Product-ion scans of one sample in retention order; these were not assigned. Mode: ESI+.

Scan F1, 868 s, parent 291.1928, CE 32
Abundant (>40%): 218.8678, 220.8856
Less abundant (10-40%): 72.9373, 176.0813, 202.8757, 208.8850, 219.8716, 249.1848, 263.8309, 276.9442

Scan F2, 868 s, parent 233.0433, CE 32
Abundant (>40%): 173.0487, 201.0446
Less abundant (10-40%): 84.9596, 99.0806, 100.9911, 155.0381, 191.0592, 205.0106, 219.0275
Low abundance (<10%): 219.0601

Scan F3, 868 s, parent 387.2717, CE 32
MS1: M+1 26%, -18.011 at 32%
Abundant (>40%): 387.2741
Less abundant (10-40%): 355.1565, 373.1543
Low abundance (<10%): 73.9286, 80.9480, 82.9454, 152.8678, 183.0349, 337.2092, 355.2267

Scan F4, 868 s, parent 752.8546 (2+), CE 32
Abundant (>40%): 439.9123, 598.8920
Less abundant (10-40%): 397.9096, 435.9243, 453.9267, 552.8441, 596.8969, 599.8983, 600.8998, 757.8575

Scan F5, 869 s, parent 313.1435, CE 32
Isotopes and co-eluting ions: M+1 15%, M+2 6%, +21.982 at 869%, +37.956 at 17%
Abundant (>40%): 91.0544, 149.0237, 299.0616
Less abundant (10-40%): 281.0525, 283.0322
Low abundance (<10%): 57.0702, 202.8737, 277.0955, 296.9517, 299.1438

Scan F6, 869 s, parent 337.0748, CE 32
Abundant (>40%): 202.8733, 218.8679, 220.8838
Less abundant (10-40%): 208.8846, 219.8762, 258.8637, 290.9653, 308.9042, 308.9796, 322.9260

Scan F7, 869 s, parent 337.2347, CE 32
Abundant (>40%): 337.2378
Less abundant (10-40%): 202.8732, 218.8676, 220.8848, 290.9671, 308.9773
Low abundance (<10%): 201.8676, 219.8724, 258.8626, 322.9230

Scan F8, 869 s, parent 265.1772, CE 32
Abundant (>40%): 146.9741, 202.9852, 220.9948, 227.9516, 265.1742
Less abundant (10-40%): 72.9374, 84.9596, 208.8832, 232.9955, 236.9539

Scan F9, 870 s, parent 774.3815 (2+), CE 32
Abundant (>40%): 439.9147, 598.8909, 757.8689
Less abundant (10-40%): 584.9107, 596.9032, 599.8929, 612.8952, 758.8774, 916.8451, 917.8425

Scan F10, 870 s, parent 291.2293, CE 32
Abundant (>40%): 218.8660, 291.2261
Less abundant (10-40%): 176.0813, 208.8843, 219.8753, 220.8844, 245.1899, 249.1846, 259.1127, 259.1679

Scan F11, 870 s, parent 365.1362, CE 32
Abundant (>40%): 218.8681, 336.9325
Less abundant (10-40%): 80.9481, 202.8739, 220.8832, 318.9192
Low abundance (<10%): 91.9396, 216.2321, 224.8427, 280.3492

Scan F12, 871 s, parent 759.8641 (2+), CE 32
Abundant (>40%): 439.9167, 598.8911
Less abundant (10-40%): 405.8741, 453.9298, 584.9060, 596.8985, 597.9029, 599.8912, 757.8674
Low abundance (<10%): 435.9230

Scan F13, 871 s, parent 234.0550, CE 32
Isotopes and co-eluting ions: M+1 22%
Abundant (>40%): 145.0500, 174.0512, 202.0468
Less abundant (10-40%): 55.9351, 72.9375, 84.9595, 90.9481, 142.9807, 156.0407, 173.0504

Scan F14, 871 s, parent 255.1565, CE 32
Abundant (>40%): 84.9598, 208.9788, 213.0112, 222.9951, 241.0060
Less abundant (10-40%): 139.0733, 164.9883, 190.9697, 195.0003, 226.9842

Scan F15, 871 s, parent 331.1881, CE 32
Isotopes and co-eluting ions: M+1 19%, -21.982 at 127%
Abundant (>40%): 98.9845
Less abundant (10-40%): 80.9478, 82.9457, 176.9902, 229.0870, 275.1244

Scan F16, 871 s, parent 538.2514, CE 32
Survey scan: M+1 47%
Abundant (>40%): 68.8900, 80.9480, 458.3788, 520.2474

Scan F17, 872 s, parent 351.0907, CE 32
Abundant (>40%): 322.9556, 351.0911
Less abundant (10-40%): 202.8738, 218.8678, 220.8847, 304.9430
Low abundance (<10%): 80.9482, 219.8770, 274.9791, 319.2101

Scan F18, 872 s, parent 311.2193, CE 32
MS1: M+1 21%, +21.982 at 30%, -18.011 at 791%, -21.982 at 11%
Abundant (>40%): 311.2195
Low abundance (<10%): 73.0466, 80.9479, 208.8832, 218.8690, 225.0429, 284.8800, 296.9156, 297.1989, 302.7811

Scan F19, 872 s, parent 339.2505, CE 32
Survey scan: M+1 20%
Abundant (>40%): 339.2506
Low abundance (<10%): 339.0614

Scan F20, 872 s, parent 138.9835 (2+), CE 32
Abundant (>40%): 110.2972, 230.1952

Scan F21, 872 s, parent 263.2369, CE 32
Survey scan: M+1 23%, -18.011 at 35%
Abundant (>40%): 81.0700, 95.0855, 245.2266
Less abundant (10-40%): 109.1013, 119.0852, 121.1009, 123.1172, 133.1010, 147.1167, 149.1328

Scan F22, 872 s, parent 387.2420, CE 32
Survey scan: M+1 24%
Abundant (>40%): 355.2155
Less abundant (10-40%): 337.2046, 373.2260
Low abundance (<10%): 319.1927

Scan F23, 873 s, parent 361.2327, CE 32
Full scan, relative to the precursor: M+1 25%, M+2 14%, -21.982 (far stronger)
Abundant (>40%): 361.2330
Low abundance (<10%): 80.9480, 91.0539, 129.0185, 185.0819, 235.0921, 347.1537

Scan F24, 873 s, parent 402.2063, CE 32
Abundant (>40%): 352.1784, 370.1913
Less abundant (10-40%): 55.9345, 72.9371, 90.9477, 128.9631, 283.2638, 334.1716, 356.2188, 388.2019

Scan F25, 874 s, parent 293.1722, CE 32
Abundant (>40%): 202.8740, 218.8708, 220.8824, 264.8268
Less abundant (10-40%): 51.9402, 80.9476, 84.9597, 149.0236, 219.8735, 248.9023

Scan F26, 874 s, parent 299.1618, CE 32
Abundant (>40%): 299.1649
Less abundant (10-40%): 81.0697, 109.1011, 159.0823, 215.1423, 253.8495, 255.8631, 270.8178, 285.0281, 285.8584

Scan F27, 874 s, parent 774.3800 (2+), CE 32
Abundant (>40%): 439.9167, 598.8920
Less abundant (10-40%): 584.9130, 596.8925, 599.8923, 612.8981, 757.8668, 758.8615, 916.8470, 917.8354

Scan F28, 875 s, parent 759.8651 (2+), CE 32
Abundant (>40%): 439.9154, 598.8905
Less abundant (10-40%): 405.8764, 435.9237, 453.9297, 584.9035, 596.8964, 599.8899, 757.8672
Low abundance (<10%): 397.9067

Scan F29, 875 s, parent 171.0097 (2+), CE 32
Abundant (>40%): 108.9413, 110.9568, 157.0179
Less abundant (10-40%): 74.9309, 78.9309, 89.0709, 95.9333, 106.9571, 124.9697, 156.9635

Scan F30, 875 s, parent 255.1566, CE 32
Abundant (>40%): 84.9598, 208.9785, 213.0097, 222.9938, 241.0042
Less abundant (10-40%): 80.9479, 164.9884, 194.9991, 196.9565, 226.9835

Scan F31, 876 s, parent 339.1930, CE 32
Abundant (>40%): 339.1904
Less abundant (10-40%): 202.8735, 220.8829, 322.9512
Low abundance (<10%): 80.9479, 203.8788, 218.8687, 304.9415, 310.9315, 328.9447

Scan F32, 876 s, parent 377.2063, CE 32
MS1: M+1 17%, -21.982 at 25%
Abundant (>40%): 80.9478, 296.9525, 349.4075, 349.9039
Less abundant (10-40%): 277.1151

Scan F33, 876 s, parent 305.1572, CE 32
Abundant (>40%): 218.8687, 220.8837, 305.1600
Less abundant (10-40%): 67.9350, 201.8639, 202.8730, 203.8774, 219.8752, 290.9643
Low abundance (<10%): 242.9057

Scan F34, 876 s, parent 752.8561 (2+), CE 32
Abundant (>40%): 439.9148, 598.8929
Less abundant (10-40%): 437.9242, 440.9177, 552.8498, 584.9030, 596.8994, 599.8929, 600.9019, 757.8470

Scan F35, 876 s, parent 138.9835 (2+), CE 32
Abundant (>40%): 59.4501, 79.9720, 100.9364

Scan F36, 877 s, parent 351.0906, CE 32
Abundant (>40%): 351.0919
Less abundant (10-40%): 202.8727, 218.8673, 220.8844, 304.9420, 322.9556
Low abundance (<10%): 80.9481, 201.8659, 230.8686, 274.9824

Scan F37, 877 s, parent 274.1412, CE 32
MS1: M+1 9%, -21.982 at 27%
Abundant (>40%): 84.9600, 182.9399, 183.9129, 219.8703, 220.8823, 221.8836, 227.9745
Less abundant (10-40%): 201.9231, 202.8685, 245.9853

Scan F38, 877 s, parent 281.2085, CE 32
Abundant (>40%): 57.0704, 67.0545, 80.9480, 81.0698, 95.0856, 109.1013, 151.1140, 165.0908, 208.8831, 226.8860

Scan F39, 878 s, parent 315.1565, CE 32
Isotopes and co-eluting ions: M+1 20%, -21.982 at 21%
Abundant (>40%): 171.0052, 203.0467, 259.1125, 301.0591
Less abundant (10-40%): 80.9478, 84.9599, 187.1122

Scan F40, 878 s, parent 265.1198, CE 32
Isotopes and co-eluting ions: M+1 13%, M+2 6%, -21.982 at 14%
Abundant (>40%): 265.1188
Less abundant (10-40%): 96.9383, 146.9753, 202.9853, 206.8681, 220.9973, 227.9520, 236.9526
Low abundance (<10%): 72.9373, 234.9580

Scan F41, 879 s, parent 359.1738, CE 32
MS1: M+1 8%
Abundant (>40%): 257.1423, 275.1530
Less abundant (10-40%): 239.1318, 313.1681
Low abundance (<10%): 84.9591, 88.0755, 112.9908, 131.0014, 271.1595, 327.0882

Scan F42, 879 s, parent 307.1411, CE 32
Abundant (>40%): 80.9480, 202.8717, 218.8693, 220.8811, 222.8845, 278.8476, 279.1094
Less abundant (10-40%): 174.9895, 206.8921, 261.1040

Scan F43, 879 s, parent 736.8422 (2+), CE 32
Abundant (>40%): 439.9133, 598.8850
Less abundant (10-40%): 193.1713, 218.6881, 302.7937, 397.8995, 437.9238, 453.9075, 599.8890, 612.8677

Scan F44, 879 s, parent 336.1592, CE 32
Abundant (>40%): 202.8750, 218.8680, 220.8830, 308.9734
Less abundant (10-40%): 80.9481, 208.8835, 230.8673, 258.8620, 290.9612, 308.8989

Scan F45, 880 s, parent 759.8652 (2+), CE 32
Abundant (>40%): 598.8906
Less abundant (10-40%): 405.8718, 435.9216, 439.9162, 453.9316, 596.8972, 599.8907, 757.8651
Low abundance (<10%): 584.9028, 597.9055

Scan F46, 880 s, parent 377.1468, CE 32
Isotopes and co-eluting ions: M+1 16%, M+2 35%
Abundant (>40%): 194.9806, 257.2112, 299.0563, 349.4062
Less abundant (10-40%): 80.9477, 82.9450, 166.9861, 316.9675, 331.1413, 340.4048

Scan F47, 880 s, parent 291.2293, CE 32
Abundant (>40%): 218.8669, 291.2269
Less abundant (10-40%): 202.8730, 208.8848, 219.8737, 220.8849, 249.1859, 259.1139, 276.9445
Low abundance (<10%): 263.8288

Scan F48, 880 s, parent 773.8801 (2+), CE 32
Abundant (>40%): 439.9153, 598.8887
Less abundant (10-40%): 584.9098, 599.8981, 612.9000, 757.8676, 758.8742, 771.8674, 916.8498, 917.8379

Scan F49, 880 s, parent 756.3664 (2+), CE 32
Abundant (>40%): 439.9115, 596.9017, 598.8886
Less abundant (10-40%): 291.8085, 437.9131, 599.8889, 612.8892, 771.8506, 914.8287, 916.8348

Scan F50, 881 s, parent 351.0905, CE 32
Abundant (>40%): 322.9551, 351.0919
Less abundant (10-40%): 202.8739, 218.8683, 220.8851, 274.9813, 304.9430
Low abundance (<10%): 80.9480, 203.8808, 319.2242

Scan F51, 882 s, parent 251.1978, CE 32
Abundant (>40%): 98.9844, 161.0113, 173.0109, 251.1982
Less abundant (10-40%): 80.9476, 99.0803, 143.0013, 158.9951, 191.0204, 219.0150

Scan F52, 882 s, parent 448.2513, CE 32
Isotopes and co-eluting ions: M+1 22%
Abundant (>40%): 80.9479, 91.0547, 104.9999, 117.0695, 119.0860, 122.0276, 222.0610
Less abundant (10-40%): 81.0691, 125.0411, 157.0042

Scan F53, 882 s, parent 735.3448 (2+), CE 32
Abundant (>40%): 439.9172, 598.8900
Less abundant (10-40%): 154.6754

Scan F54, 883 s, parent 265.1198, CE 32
Abundant (>40%): 72.9370, 96.9374, 146.9734, 202.9852, 206.8684, 208.8836, 220.9951, 224.8766, 227.9519, 236.9540

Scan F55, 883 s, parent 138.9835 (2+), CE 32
Abundant (>40%): 71.4227

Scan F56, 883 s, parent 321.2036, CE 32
Abundant (>40%): 146.9818, 289.1789
Less abundant (10-40%): 203.0428, 204.8720, 206.8890, 221.0551, 221.8737, 222.8842, 261.1412, 306.9416

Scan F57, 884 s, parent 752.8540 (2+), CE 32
Abundant (>40%): 439.9144, 598.8915, 599.8930
Less abundant (10-40%): 291.8059, 440.9142, 612.8770, 711.8088, 757.8577, 814.7654, 815.7515

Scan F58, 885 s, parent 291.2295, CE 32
Abundant (>40%): 218.8673, 249.1860, 291.2273
Less abundant (10-40%): 176.0817, 202.8749, 208.8852, 219.8728, 220.8852, 259.1149, 276.9444

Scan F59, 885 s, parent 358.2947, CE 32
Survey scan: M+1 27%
Abundant (>40%): 130.0867, 312.2893, 358.2900
Less abundant (10-40%): 80.9479, 84.0810, 126.0918, 144.1024, 156.8919, 269.2450, 280.2943

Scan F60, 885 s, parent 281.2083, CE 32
Abundant (>40%): 80.9478, 84.9600, 95.0856, 165.0920, 180.8902, 208.8832, 226.8925, 237.0113, 238.8916, 265.0209

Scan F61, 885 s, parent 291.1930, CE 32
Abundant (>40%): 218.8669, 219.8722, 220.8838, 249.1866
Less abundant (10-40%): 72.9372, 176.0825, 208.8818, 259.1142, 262.8264, 276.9459

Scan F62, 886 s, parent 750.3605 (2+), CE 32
Abundant (>40%): 439.9165, 598.8970
Less abundant (10-40%): 128.7990, 144.6771, 145.4867, 230.2498, 563.5713, 596.9068, 757.8688, 1435.8153

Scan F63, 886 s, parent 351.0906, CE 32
Abundant (>40%): 202.8729, 218.8682, 220.8846, 304.9424, 322.9540, 351.0923
Low abundance (<10%): 80.9482, 201.8652, 203.8820, 274.9807

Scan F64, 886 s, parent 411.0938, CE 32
Abundant (>40%): 411.0936
Low abundance (<10%): 80.9479

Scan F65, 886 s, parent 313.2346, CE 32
Abundant (>40%): 299.0614, 313.2344
Less abundant (10-40%): 91.0542, 281.0503
Low abundance (<10%): 149.0236, 265.0214, 283.0281, 296.9536, 297.0463, 300.0628

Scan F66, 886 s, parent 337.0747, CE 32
Abundant (>40%): 202.8734, 218.8679, 220.8831, 337.0767
Less abundant (10-40%): 201.8663, 208.8828, 242.9045, 258.8615, 290.9611, 308.9812

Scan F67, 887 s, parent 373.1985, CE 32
Abundant (>40%): 283.2636, 284.2666
Low abundance (<10%): 57.0700, 73.0466, 80.9480, 85.1014, 91.0573, 261.0724, 287.0082, 357.0656

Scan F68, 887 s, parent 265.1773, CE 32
Abundant (>40%): 146.9751, 202.9835, 206.8663, 208.8832, 220.9941, 227.9509, 234.9559, 236.9553, 251.0080, 265.1757

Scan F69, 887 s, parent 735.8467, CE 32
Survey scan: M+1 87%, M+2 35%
Abundant (>40%): 80.9477, 81.1268, 302.7936

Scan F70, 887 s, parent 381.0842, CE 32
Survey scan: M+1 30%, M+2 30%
Abundant (>40%): 80.9480, 100.1122

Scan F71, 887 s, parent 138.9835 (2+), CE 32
Abundant (>40%): 103.6829, 185.2991

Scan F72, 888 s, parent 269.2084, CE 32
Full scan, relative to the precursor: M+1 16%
Abundant (>40%): 269.2084
Low abundance (<10%): 80.9478, 84.9594, 109.1022, 175.0416, 193.0559, 210.9368, 222.9001, 228.9481, 237.0755

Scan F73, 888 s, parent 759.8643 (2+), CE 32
Abundant (>40%): 598.8917
Less abundant (10-40%): 405.8747, 439.9157, 453.9273, 596.8967, 599.8932, 757.8680
Low abundance (<10%): 435.9210, 584.9030, 920.8392

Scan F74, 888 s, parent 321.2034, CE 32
Abundant (>40%): 321.2077
Less abundant (10-40%): 222.8829, 289.1802, 306.9439
Low abundance (<10%): 80.9476, 204.8750, 220.8684, 277.0994

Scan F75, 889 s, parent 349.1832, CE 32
Abundant (>40%): 349.1797
Less abundant (10-40%): 272.9818, 335.1910
Low abundance (<10%): 90.1085, 149.0212, 198.2441, 216.8721, 236.2218, 317.1861, 320.9488

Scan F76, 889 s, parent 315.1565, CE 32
Abundant (>40%): 80.9480, 245.0801, 301.0560
Less abundant (10-40%): 187.1132

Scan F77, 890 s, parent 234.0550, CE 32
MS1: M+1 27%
Abundant (>40%): 145.0495, 202.0478
Less abundant (10-40%): 72.9375, 80.9480, 84.9598, 90.9477, 156.0399, 174.0522, 206.9274, 219.9751

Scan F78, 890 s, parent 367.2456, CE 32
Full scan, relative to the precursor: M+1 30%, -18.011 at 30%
Abundant (>40%): 367.2467
Low abundance (<10%): 80.9482, 117.4923, 338.9380

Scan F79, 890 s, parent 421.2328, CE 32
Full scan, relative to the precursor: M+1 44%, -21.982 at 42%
Abundant (>40%): 80.9481, 146.9815, 321.1415
Less abundant (10-40%): 76.9257, 147.8255

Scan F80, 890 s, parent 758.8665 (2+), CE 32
Abundant (>40%): 596.8959, 598.8918
Less abundant (10-40%): 437.9183, 439.9141, 597.9022, 599.8927, 612.8910, 755.8742, 758.8697, 917.8394

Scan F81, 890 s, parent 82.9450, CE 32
Abundant (>40%): 55.0546, 56.0497
Less abundant (10-40%): 82.9448

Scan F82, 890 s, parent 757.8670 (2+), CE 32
Abundant (>40%): 598.8920, 757.8647
Less abundant (10-40%): 405.8692, 439.9147, 594.9023, 596.8961, 599.8934, 612.8995, 916.8459, 917.8353

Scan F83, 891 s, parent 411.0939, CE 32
Abundant (>40%): 411.0933
Low abundance (<10%): 80.9474, 82.9451, 245.0596, 379.2505

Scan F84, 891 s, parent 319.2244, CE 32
Abundant (>40%): 202.8730, 218.8685, 220.8839, 319.2275
Less abundant (10-40%): 67.9353, 201.8663, 203.8785, 219.8735, 221.8858, 304.9389

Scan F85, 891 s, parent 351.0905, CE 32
Abundant (>40%): 202.8742, 218.8675, 220.8836, 304.9419, 322.9557, 351.0903
Less abundant (10-40%): 67.9348, 80.9481, 274.9793, 319.2223

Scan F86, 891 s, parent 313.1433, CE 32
Abundant (>40%): 91.0542, 299.0616
Less abundant (10-40%): 149.0237, 281.0505, 283.0300, 296.9530
Low abundance (<10%): 80.9475, 202.8728, 220.8816, 277.0973

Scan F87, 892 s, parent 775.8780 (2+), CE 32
Abundant (>40%): 439.9163, 598.8917, 599.8876
Less abundant (10-40%): 397.9043, 440.9228, 453.9194, 584.9131, 600.8920, 757.8673, 758.8719

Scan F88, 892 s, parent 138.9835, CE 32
Abundant (>40%): 54.9610

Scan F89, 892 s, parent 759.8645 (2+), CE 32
Abundant (>40%): 598.8908
Less abundant (10-40%): 405.8733, 435.9214, 439.9157, 453.9264, 596.8948, 599.8927, 757.8651
Low abundance (<10%): 597.9049, 920.8408

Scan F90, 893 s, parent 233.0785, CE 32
Abundant (>40%): 173.0487, 201.0446
Less abundant (10-40%): 84.9597, 155.0382, 191.0597, 219.0264, 233.0757
Low abundance (<10%): 100.9913, 205.0097, 219.0596

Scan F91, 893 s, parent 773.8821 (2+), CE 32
Abundant (>40%): 439.9181, 598.8932, 757.8677
Less abundant (10-40%): 584.9144, 596.8912, 599.8939, 612.9068, 758.8729, 916.8431, 917.8223

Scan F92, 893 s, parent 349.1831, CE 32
Abundant (>40%): 349.1781
Low abundance (<10%): 82.9419, 84.9593, 109.9979, 139.0144, 200.8766, 216.8711, 218.8838, 272.9768, 302.9366

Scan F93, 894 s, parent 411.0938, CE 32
Abundant (>40%): 411.0932
Low abundance (<10%): 80.9484, 222.8386, 290.8025

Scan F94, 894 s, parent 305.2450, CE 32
Abundant (>40%): 202.8734, 218.8684, 220.8837, 305.2432
Less abundant (10-40%): 67.9350, 201.8655, 203.8794, 219.8753, 234.8999, 290.9630

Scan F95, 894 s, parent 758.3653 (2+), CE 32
Abundant (>40%): 596.8974, 598.8912, 599.8914
Less abundant (10-40%): 437.9218, 439.9158, 597.8969, 612.9014, 755.8700, 917.8514, 918.8375

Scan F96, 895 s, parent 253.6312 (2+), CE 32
Abundant (>40%): 197.1174
Less abundant (10-40%): 57.0704, 84.9600, 98.9843, 141.0542, 148.5332, 157.5383, 163.0058, 175.0060, 221.0122

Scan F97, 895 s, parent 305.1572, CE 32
Abundant (>40%): 218.8683, 220.8838, 305.1593
Less abundant (10-40%): 67.9352, 201.8629, 202.8733, 203.8795, 219.8753, 290.9637
Low abundance (<10%): 234.8992

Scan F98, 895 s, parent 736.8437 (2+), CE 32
Abundant (>40%): 439.9134, 598.8947
Less abundant (10-40%): 295.8004, 302.7770, 395.8991, 397.9015, 596.8820, 597.8893, 599.8796, 757.8553

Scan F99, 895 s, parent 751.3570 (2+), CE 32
Abundant (>40%): 439.9151, 598.8934
Less abundant (10-40%): 405.8695, 453.9225, 584.8900, 596.8891, 597.8965, 599.8809, 709.8246, 943.2893

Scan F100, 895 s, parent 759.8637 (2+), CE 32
Abundant (>40%): 598.8907
Less abundant (10-40%): 405.8727, 439.9153, 453.9281, 596.8972, 599.8912, 757.8664
Low abundance (<10%): 435.9209, 597.9051, 920.8345

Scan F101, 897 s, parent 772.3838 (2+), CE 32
Abundant (>40%): 439.9142, 596.8904, 598.8965, 757.8591
Less abundant (10-40%): 437.9178, 584.9118, 599.8860, 612.9000, 914.8389, 916.8356

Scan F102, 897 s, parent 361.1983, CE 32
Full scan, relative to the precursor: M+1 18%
Abundant (>40%): 361.1966
Low abundance (<10%): 80.9478, 84.9589, 107.9107, 121.0289, 314.8766, 329.2025

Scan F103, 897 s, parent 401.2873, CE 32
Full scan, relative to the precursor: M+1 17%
Abundant (>40%): 401.2878
Low abundance (<10%): 80.9481, 302.7903, 312.2977, 355.0210

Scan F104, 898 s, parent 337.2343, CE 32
Abundant (>40%): 202.8734, 218.8679, 220.8835, 290.9654, 337.2378
Less abundant (10-40%): 201.8648, 219.8724, 308.8950, 308.9700, 322.9173

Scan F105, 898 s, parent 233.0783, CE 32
Abundant (>40%): 173.0488, 201.0448
Less abundant (10-40%): 84.9596, 99.0802, 100.9914, 155.0383, 191.0587, 205.0098, 219.0264, 233.0753

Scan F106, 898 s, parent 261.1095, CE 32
Abundant (>40%): 82.9446, 102.9485, 135.0131, 153.0238, 201.0446, 214.9243, 218.8687, 220.8829, 247.0494
Less abundant (10-40%): 229.1237

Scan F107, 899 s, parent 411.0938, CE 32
Abundant (>40%): 411.0925
Low abundance (<10%): 80.9474, 90.1208

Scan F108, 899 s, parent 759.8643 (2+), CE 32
Abundant (>40%): 598.8909
Less abundant (10-40%): 405.8733, 439.9156, 453.9270, 596.8964, 599.8923, 757.8663
Low abundance (<10%): 435.9214, 597.8967, 920.8281

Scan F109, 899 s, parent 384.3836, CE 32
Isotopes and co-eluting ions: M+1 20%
Abundant (>40%): 100.1123, 311.2950, 384.3871
Low abundance (<10%): 57.0701, 71.0856, 72.0811, 80.9480, 85.1013, 118.1229, 366.1787

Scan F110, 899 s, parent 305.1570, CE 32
Abundant (>40%): 218.8685, 220.8839, 305.1598
Less abundant (10-40%): 67.9350, 201.8660, 202.8734, 203.8788, 219.8744, 290.9630
Low abundance (<10%): 51.9403

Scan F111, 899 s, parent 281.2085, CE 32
Abundant (>40%): 69.0703, 80.9480, 81.0701, 84.9603, 95.0853, 109.1017, 123.1181, 165.0914, 180.8887, 208.8820

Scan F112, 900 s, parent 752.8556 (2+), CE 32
Abundant (>40%): 439.9157, 598.8928
Less abundant (10-40%): 397.9035, 405.8695, 440.9217, 596.8926, 599.8843, 600.8917, 711.8210, 757.8495

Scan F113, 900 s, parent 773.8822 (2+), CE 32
Abundant (>40%): 439.9167, 598.8902, 757.8657
Less abundant (10-40%): 584.9119, 596.8921, 599.8981, 612.8926, 758.8625, 771.8547, 916.8446

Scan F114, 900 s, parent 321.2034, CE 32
Abundant (>40%): 80.9480, 204.8752, 206.8889, 220.8699, 222.8843, 289.1763, 306.9434
Less abundant (10-40%): 166.0832, 221.8849, 266.7605

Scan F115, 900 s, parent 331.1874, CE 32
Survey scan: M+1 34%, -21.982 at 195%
Abundant (>40%): 98.9843
Less abundant (10-40%): 80.9480, 109.1012, 159.9805, 176.9896

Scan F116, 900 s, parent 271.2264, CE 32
Abundant (>40%): 80.9479, 84.9602, 95.0851, 109.1013, 196.9562, 211.9354, 218.8910, 224.9558, 257.0329, 257.1436

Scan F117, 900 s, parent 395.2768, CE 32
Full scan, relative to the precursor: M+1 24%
Abundant (>40%): 80.9476, 106.6113, 114.3011, 119.6671, 305.9938

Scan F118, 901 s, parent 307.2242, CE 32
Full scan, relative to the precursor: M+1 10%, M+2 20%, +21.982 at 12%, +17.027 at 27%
Abundant (>40%): 307.2223
Less abundant (10-40%): 80.9480, 202.8736, 204.8743, 206.8884, 218.8690, 220.8837, 221.8804, 222.8848, 278.8515

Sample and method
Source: Homo sapiens
Instrument: Thermo Q Exactive HF-X Orbitrap
Birth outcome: Not-live birth
Material: seminal plasma
Clinical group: normal semen quality
Run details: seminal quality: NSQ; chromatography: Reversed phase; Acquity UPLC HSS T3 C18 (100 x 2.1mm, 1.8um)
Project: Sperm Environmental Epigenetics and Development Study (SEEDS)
